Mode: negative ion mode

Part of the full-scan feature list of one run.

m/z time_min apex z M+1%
300.892 1.50 3.9e1 - -
977.101 1.50 2.5e1 - -
675.995 1.51 1.9e2 - -
316.902 1.51 1.9e2 - -
680.984 1.51 1.7e2 - -
315.901 1.51 1.6e2 - -
312.901 1.51 1.5e2 - -
673.993 1.51 1.4e2 - -
314.901 1.51 1.0e2 - -
677.995 1.51 9.8e1 - -
402.945 1.51 9.7e1 1 36
1536.208 1.51 8.6e1 - -
755.949 1.51 8.1e1 - -
1538.185 1.51 4.9e1 - -
751.952 1.51 4.0e1 - -
601.029 1.51 3.8e1 - -
298.886 1.51 2.7e1 - -
1121.041 1.53 3.4e2 1 46
1118.030 1.53 1.5e2 - -
672.995 1.53 1.4e2 - -
674.996 1.53 1.1e2 - -
669.986 1.53 8.3e1 - -
753.945 1.53 6.2e1 - -
754.961 1.53 6.1e1 - -
762.036 1.53 5.9e1 - -
757.951 1.53 5.6e1 - -
760.033 1.53 5.3e1 - -
752.969 1.53 5.1e1 - -
1126.032 1.53 4.7e1 - -
251.907 1.53 3.2e1 - -
873.093 1.55 8.2e2 1 31
926.008 1.55 2.5e2 - -
994.968 1.55 5.7e1 - -
1359.057 1.55 5.6e1 1 67
1024.980 1.55 5.4e1 - -
1843.081 1.55 3.7e1 - -
1348.116 1.55 3.7e1 - -
934.014 1.55 3.4e1 - -
438.038 1.56 3.0e3 - -
437.050 1.56 2.9e3 - -
